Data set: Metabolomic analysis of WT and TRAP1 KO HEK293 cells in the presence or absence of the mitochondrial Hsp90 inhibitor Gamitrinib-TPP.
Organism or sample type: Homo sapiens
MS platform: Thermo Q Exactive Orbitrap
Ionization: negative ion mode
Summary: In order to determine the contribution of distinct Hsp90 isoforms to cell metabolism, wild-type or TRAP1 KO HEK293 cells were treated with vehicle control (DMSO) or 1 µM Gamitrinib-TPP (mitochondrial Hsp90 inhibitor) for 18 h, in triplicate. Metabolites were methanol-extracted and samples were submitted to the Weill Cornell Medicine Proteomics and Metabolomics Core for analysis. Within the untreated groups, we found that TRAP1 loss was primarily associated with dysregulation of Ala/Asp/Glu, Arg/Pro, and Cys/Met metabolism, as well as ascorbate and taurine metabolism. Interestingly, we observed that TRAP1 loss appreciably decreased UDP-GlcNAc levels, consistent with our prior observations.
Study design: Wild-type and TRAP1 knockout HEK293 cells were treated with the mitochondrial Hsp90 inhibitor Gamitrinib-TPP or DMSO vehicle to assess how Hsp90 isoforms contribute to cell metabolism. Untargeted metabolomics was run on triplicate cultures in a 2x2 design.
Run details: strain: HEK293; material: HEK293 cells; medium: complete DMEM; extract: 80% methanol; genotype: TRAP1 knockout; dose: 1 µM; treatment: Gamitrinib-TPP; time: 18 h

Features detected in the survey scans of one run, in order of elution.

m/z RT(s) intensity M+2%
141.023 1073 3.8e4 -
287.912 1073 2.8e4 -
234.983 1073 2.7e4 -
238.994 1075 2.5e4 -
161.036 1075 2.4e4 -
186.518 1076 4.3e4 -
416.876 1076 2.4e4 -
254.921 1077 7.6e4 -
254.929 1077 2.3e4 -
294.881 1079 3.1e4 -
220.887 1079 2.6e4 -
162.031 1079 2.5e4 -
196.976 1080 7.5e4 -
258.921 1080 5.5e4 -
144.981 1083 2.3e4 -
120.035 1084 1.3e5 -
360.935 1084 4.2e4 -
172.966 1084 2.6e4 -
141.011 1085 4.3e4 -
76.970 1085 3.0e4 -
194.915 1085 3.0e4 -
99.028 1085 2.2e4 -
78.959 1087 1.3e5 -
118.927 1088 5.1e4 -
430.874 1088 4.8e4 -
197.895 1088 3.1e4 -
512.877 1088 3.0e4 -
349.912 1088 2.8e4 -
460.884 1088 2.8e4 -
446.848 1088 2.3e4 -
193.911 1088 2.2e4 -
284.268 1089 2.4e4 -
274.881 1091 1.7e5 -
270.889 1091 1.1e5 -
428.838 1091 9.2e4 -
222.028 1091 6.2e4 -
134.895 1091 4.8e4 -
216.854 1091 4.2e4 -
207.009 1091 2.8e4 -
185.119 1091 2.4e4 -
99.925 1091 2.3e4 -
117.929 1092 2.3e5 -
176.895 1092 3.3e4 -
164.036 1092 3.1e4 -
114.934 1093 9.4e4 -
340.924 1093 5.5e4 -
412.863 1093 3.3e4 -
114.936 1093 3.0e4 -
143.992 1093 2.4e4 -
314.983 1093 2.3e4 -
125.044 1093 2.2e4 -
194.902 1095 1.1e5 -
396.865 1095 4.9e4 -
159.041 1095 2.3e4 -
274.888 1096 2.8e4 -
275.880 1096 2.8e4 -
372.971 1096 2.3e4 -
248.973 1097 2.4e4 -
220.945 1097 2.2e4 -
337.899 1100 5.8e4 -
329.925 1100 3.0e4 -
172.965 1100 2.6e4 -
275.935 1100 2.3e4 -
131.091 1100 2.2e4 -
474.843 1101 5.8e4 -
485.880 1101 4.5e4 -
338.897 1101 4.3e4 -
486.877 1101 3.5e4 -
269.942 1102 1.2e5 -
234.976 1102 7.4e4 -
155.947 1102 4.0e4 -
141.023 1102 3.8e4 -
332.899 1102 3.5e4 -
434.929 1102 3.2e4 -
254.929 1102 2.2e4 -
408.902 1104 7.4e4 -
334.969 1104 4.6e4 -
234.983 1104 2.3e4 -
336.899 1105 2.3e5 -
407.902 1105 1.5e5 -
214.981 1105 1.1e5 -
335.903 1105 6.6e4 -
562.860 1105 4.9e4 -
172.970 1105 3.2e4 -
172.966 1105 3.0e4 -
175.954 1105 2.3e4 -
254.961 1106 1.3e5 -
414.876 1106 6.2e4 -
488.906 1108 6.6e4 -
470.895 1108 4.9e4 -
312.900 1108 2.7e4 -
238.994 1108 2.2e4 -
233.924 1109 9.0e4 -
194.902 1109 3.2e4 -
119.032 1109 2.3e4 -
484.880 1110 1.7e5 -
162.956 1110 6.2e4 -
466.870 1110 3.4e4 -
252.884 1110 2.2e4 -
137.941 1112 2.0e5 -
174.962 1112 7.6e4 -
110.940 1112 6.0e4 -
418.902 1112 4.0e4 -
156.944 1112 2.9e4 -
95.980 1112 2.4e4 -
187.516 1112 2.4e4 -
186.934 1113 4.1e4 -
438.900 1113 2.4e4 -
280.958 1113 2.3e4 -
139.999 1113 2.3e4 -
139.938 1114 2.9e4 -
371.869 1114 2.8e4 -
310.957 1114 2.6e4 -
293.946 1114 2.5e4 -
184.938 1116 1.0e5 -
276.932 1116 6.7e4 -
198.955 1116 3.5e4 -
430.836 1116 3.2e4 -
475.843 1116 2.7e4 -
500.905 1116 2.4e4 -
76.970 1117 2.9e4 -
136.008 1117 2.7e4 -
330.922 1117 2.6e4 -
100.986 1118 3.8e4 -
292.892 1120 1.2e5 -
557.177 1120 5.1e4 -
138.988 1120 3.7e4 -
116.973 1121 1.2e5 -
141.022 1121 4.2e4 -
155.009 1121 3.3e4 -
172.965 1121 3.2e4 -
370.869 1122 1.1e5 -
336.965 1122 4.5e4 -
287.912 1122 3.0e4 -
310.902 1124 2.5e5 -
141.012 1124 4.7e4 -
494.867 1124 3.1e4 -
119.031 1124 3.0e4 -
293.891 1124 2.8e4 -
164.952 1124 2.7e4 -
358.904 1124 2.4e4 -
89.022 1124 2.4e4 -
278.987 1124 2.4e4 -
142.996 1125 6.3e4 -
452.939 1125 2.9e4 -
135.032 1128 4.0e4 -
180.018 1128 4.0e4 -
370.881 1128 2.8e4 -
449.105 1128 2.3e4 -
159.041 1129 2.6e4 -
182.046 1129 2.4e4 -
162.031 1129 2.4e4 -
143.021 1130 6.8e4 -
141.023 1130 4.2e4 -
172.966 1130 3.0e4 -
140.047 1130 2.7e4 -
328.925 1132 1.7e5 -
263.036 1132 1.1e5 -
292.959 1132 7.9e4 -
410.988 1132 2.3e4 -
469.030 1132 2.3e4 -
387.027 1133 7.6e4 -
328.985 1133 4.5e4 -
103.004 1133 2.3e4 -
263.013 1134 8.1e4 -
250.948 1134 5.6e4 -
556.872 1134 2.4e4 -
89.027 1134 2.3e4 -
256.992 1136 2.4e5 -
288.909 1136 8.9e4 -
204.971 1136 7.2e4 -
136.943 1136 3.1e4 -
364.889 1136 3.0e4 -
220.887 1136 2.7e4 -
460.883 1136 2.2e4 -
286.912 1137 2.0e5 -
388.892 1137 7.4e4 -
234.922 1137 5.8e4 -
311.902 1137 5.2e4 -
534.888 1137 3.9e4 -
214.969 1137 3.4e4 -
240.871 1137 2.3e4 -
90.011 1137 2.3e4 -
371.869 1137 2.3e4 -
446.964 1138 4.3e4 -
224.024 1138 2.6e4 -
254.882 1138 2.4e4 -
117.020 1248 2.5e5 -
133.014 1248 1.2e5 -
242.986 1249 1.8e5 -
116.929 1249 1.2e5 -
217.003 1249 9.5e4 -
201.026 1249 6.6e4 18
114.020 1249 5.9e4 -
244.983 1249 5.6e4 -
128.036 1249 5.2e4 -
178.973 1249 4.6e4 -
156.991 1249 4.4e4 -
113.036 1249 3.7e4 -
111.020 1249 3.7e4 -
116.035 1249 3.6e4 -
112.986 1249 3.0e4 -
181.010 1249 2.5e4 -
165.986 1254 9.1e4 -
349.979 1254 5.9e4 -
196.984 1254 4.8e4 -
137.036 1254 3.1e4 -
176.984 1254 2.9e4 -
216.929 1254 2.5e4 -
125.036 1254 2.4e4 -
283.265 1258 2.8e5 -
172.958 1258 2.2e5 -
168.989 1258 1.2e5 -
166.994 1258 8.8e4 -
174.947 1258 6.5e4 -
181.948 1258 3.8e4 -
173.958 1258 2.7e4 -
96.970 1262 5.5e4 -
194.906 1263 2.0e5 -
117.020 1263 1.7e5 -
232.925 1263 4.6e4 -
232.979 1263 4.3e4 -
132.030 1263 3.4e4 -
155.047 1263 2.6e4 -
139.052 1263 2.4e4 -
255.233 1266 9.8e4 -
146.966 1276 2.8e5 -
128.036 1276 1.4e5 -
98.025 1278 2.3e5 -
119.035 1278 2.1e5 -
94.981 1278 2.1e5 -
242.986 1278 1.3e5 32
75.009 1278 1.1e5 -
97.041 1278 6.1e4 -
102.020 1278 5.3e4 -
86.025 1278 4.6e4 -
95.025 1278 4.5e4 -
84.009 1278 4.4e4 -
96.009 1278 3.3e4 -
72.993 1278 3.2e4 -
103.004 1278 2.5e4 -
78.959 1278 2.3e4 -
74.025 1278 2.3e4 -
137.036 1280 3.7e4 -
142.020 1280 3.4e4 -
272.884 1282 5.3e4 -
195.906 1282 3.3e4 -
194.906 1284 2.0e5 -
174.947 1284 8.9e4 -
178.973 1284 6.6e4 -
216.929 1284 3.5e4 -
252.925 1284 2.5e4 -
181.010 1284 2.4e4 -
166.994 1285 1.5e5 -
191.020 1285 6.5e4 -
221.025 1285 4.7e4 -
173.958 1285 3.4e4 -
194.947 1285 3.4e4 -
154.948 1285 2.9e4 -
146.046 1285 2.8e4 -
227.015 1285 2.6e4 -
124.015 1287 2.8e5 -
182.964 1287 2.8e5 -
116.035 1287 2.7e5 -
148.052 1287 2.6e5 -
141.031 1287 2.5e5 16
120.020 1287 2.5e5 -
131.036 1287 2.4e5 -
152.047 1287 2.4e5 5
138.031 1287 2.4e5 -
124.052 1287 2.1e5 -
139.051 1287 2.1e5 -
155.046 1287 1.9e5 24
140.047 1287 1.8e5 -
132.030 1287 1.8e5 -
116.026 1287 1.7e5 18
126.031 1287 1.7e5 -
123.020 1287 1.7e5 -
164.047 1287 1.6e5 -
150.031 1287 1.5e5 -
126.020 1287 1.5e5 -
153.031 1287 1.4e5 -
127.015 1287 1.4e5 -
169.062 1287 1.3e5 -
127.051 1287 1.3e5 -
149.047 1287 1.3e5 -
145.052 1287 1.3e5 -
130.015 1287 1.3e5 -
130.041 1287 1.3e5 -
115.051 1287 1.2e5 -
135.031 1287 1.2e5 -
147.031 1287 1.2e5 -
129.031 1287 1.2e5 -
166.062 1287 1.2e5 -
110.025 1287 1.1e5 -
144.030 1287 1.1e5 -
161.047 1287 1.1e5 -
132.020 1287 1.1e5 -
146.036 1287 1.1e5 -
118.041 1287 1.0e5 -
150.067 1287 1.0e5 -
151.051 1287 1.0e5 -
163.063 1287 1.0e5 -
184.961 1287 9.9e4 -
132.057 1287 9.4e4 -
154.062 1287 9.4e4 -
171.041 1287 9.2e4 -
167.046 1287 9.0e4 -
112.041 1287 9.0e4 -
168.042 1287 8.9e4 -
175.063 1287 8.9e4 -
136.015 1287 8.7e4 -
139.015 1287 8.5e4 -
179.058 1287 8.3e4 -
143.046 1287 8.3e4 -
178.062 1287 7.9e4 -
182.057 1287 7.5e4 -
180.042 1287 7.5e4 -
138.067 1287 7.2e4 -
156.030 1287 6.9e4 -
156.042 1287 6.7e4 -
191.058 1287 6.7e4 -
149.009 1287 6.7e4 -
142.026 1287 6.4e4 -
149.036 1287 6.4e4 -
157.026 1287 6.4e4 -
162.067 1287 6.1e4 -
170.057 1287 6.1e4 -
115.004 1287 6.0e4 -
173.047 1287 6.0e4 -
194.057 1287 5.8e4 -
193.073 1287 5.7e4 -
165.042 1287 5.7e4 -
154.026 1287 5.6e4 -
159.031 1287 5.6e4 -
177.042 1287 5.5e4 -
160.052 1287 5.5e4 -
169.026 1287 5.4e4 -
176.047 1287 5.3e4 -
175.025 1287 5.2e4 -
140.035 1287 5.1e4 -
183.041 1287 5.0e4 -
130.051 1287 4.9e4 -
166.026 1287 4.9e4 -
137.047 1287 4.8e4 -
131.046 1287 4.8e4 -
148.025 1287 4.7e4 -
177.078 1287 4.6e4 -
205.073 1287 4.6e4 -
208.073 1287 4.6e4 -
162.031 1287 4.4e4 -
185.057 1287 4.1e4 -
172.025 1287 4.0e4 -
159.068 1287 3.9e4 -
135.057 1287 3.9e4 -
123.031 1287 3.9e4 -
145.016 1287 3.9e4 -
115.999 1287 3.9e4 -
165.031 1287 3.8e4 -
147.068 1287 3.8e4 -
189.078 1287 3.8e4 -
155.010 1287 3.7e4 -
187.063 1287 3.7e4 -
159.041 1287 3.6e4 -
198.052 1287 3.5e4 -
151.026 1287 3.5e4 -
174.041 1287 3.5e4 -
141.021 1287 3.5e4 -
144.044 1287 3.4e4 -
151.015 1287 3.3e4 -
142.015 1287 3.3e4 -
138.020 1287 3.2e4 -
145.026 1287 3.2e4 -
196.073 1287 3.2e4 -
141.067 1287 3.2e4 -
167.058 1287 3.1e4 -
160.025 1287 3.1e4 -
180.078 1287 3.1e4 -
163.026 1287 3.0e4 -
207.052 1287 3.0e4 -
130.029 1287 3.0e4 -
195.053 1287 3.0e4 -
209.068 1287 3.0e4 -
203.058 1287 3.0e4 -
151.063 1287 3.0e4 -
188.058 1287 2.9e4 -
192.042 1287 2.9e4 -
142.051 1287 2.9e4 -
210.052 1287 2.9e4 -
144.020 1287 2.9e4 -
192.078 1287 2.8e4 -
221.068 1287 2.8e4 -
126.056 1287 2.8e4 -
143.010 1287 2.7e4 -
184.073 1287 2.7e4 -
158.046 1287 2.7e4 -
186.052 1287 2.6e4 -
119.049 1287 2.6e4 -
202.074 1287 2.6e4 -
187.036 1287 2.6e4 -
